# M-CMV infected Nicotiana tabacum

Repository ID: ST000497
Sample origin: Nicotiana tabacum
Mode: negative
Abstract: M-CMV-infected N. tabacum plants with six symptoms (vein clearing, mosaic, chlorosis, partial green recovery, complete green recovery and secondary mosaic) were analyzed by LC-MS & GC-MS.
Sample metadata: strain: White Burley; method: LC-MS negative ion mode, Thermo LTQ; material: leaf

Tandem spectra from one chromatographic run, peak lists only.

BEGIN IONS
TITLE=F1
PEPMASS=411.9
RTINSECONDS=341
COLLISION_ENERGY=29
160.7 10
269.2 34
279.3 14
284.2 9
339.4 8
348.4 9
349.6 29
354.3 21
365.5 52
366.5 13
367.4 30
368.2 10
369.5 20
379.3 27
383.2 14
385.6 17
392.1 60
393.4 100
394.8 25
396.0 17
407.2 9
409.7 15
END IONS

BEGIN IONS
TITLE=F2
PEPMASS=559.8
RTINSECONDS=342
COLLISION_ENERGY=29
427.4 100
428.4 31
559.7 3
END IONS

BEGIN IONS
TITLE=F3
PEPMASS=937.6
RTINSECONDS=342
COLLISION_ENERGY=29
482.2 2
497.3 3
540.3 3
555.4 38
611.2 1
627.5 2
628.3 4
629.4 1
905.5 6
907.6 100
908.6 34
END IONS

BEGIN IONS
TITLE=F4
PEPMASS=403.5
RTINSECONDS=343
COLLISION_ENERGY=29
148.8 12
149.9 1
295.3 1
311.5 1
313.4 80
314.3 18
331.4 16
332.4 4
385.4 2
387.4 100
388.4 31
END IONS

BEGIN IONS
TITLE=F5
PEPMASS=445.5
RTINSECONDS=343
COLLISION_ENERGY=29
191.0 12
192.1 1
295.3 5
313.3 100
314.3 22
331.3 17
332.3 4
415.3 38
416.4 14
427.5 13
428.6 5
END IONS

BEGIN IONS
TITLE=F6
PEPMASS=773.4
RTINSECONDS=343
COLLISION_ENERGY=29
277.2 100
513.1 10
END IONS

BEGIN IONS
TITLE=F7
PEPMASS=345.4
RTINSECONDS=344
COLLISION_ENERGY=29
313.2 100
314.2 24
327.3 1
331.4 28
332.3 7
345.4 1
END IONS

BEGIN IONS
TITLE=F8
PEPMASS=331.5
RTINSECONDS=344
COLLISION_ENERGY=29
313.3 100
314.2 24
331.3 24
END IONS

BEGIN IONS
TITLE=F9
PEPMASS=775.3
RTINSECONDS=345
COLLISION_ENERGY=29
277.2 100
278.2 12
495.1 1
513.1 10
514.1 2
641.6 1
END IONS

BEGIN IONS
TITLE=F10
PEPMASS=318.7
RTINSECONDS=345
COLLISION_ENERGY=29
151.0 1
191.1 1
243.2 3
244.2 1
246.1 2
263.0 1
273.1 1
275.1 2
277.8 2
283.2 1
285.2 10
286.2 7
286.9 2
289.1 3
290.2 1
297.8 11
298.5 53
299.4 17
303.2 6
304.2 3
315.4 1
318.4 100
END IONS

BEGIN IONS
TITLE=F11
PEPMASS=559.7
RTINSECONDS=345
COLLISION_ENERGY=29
427.4 100
428.5 34
559.6 2
END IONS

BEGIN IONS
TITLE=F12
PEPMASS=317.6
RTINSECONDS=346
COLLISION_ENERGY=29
272.0 1
297.3 16
298.5 100
317.5 30
END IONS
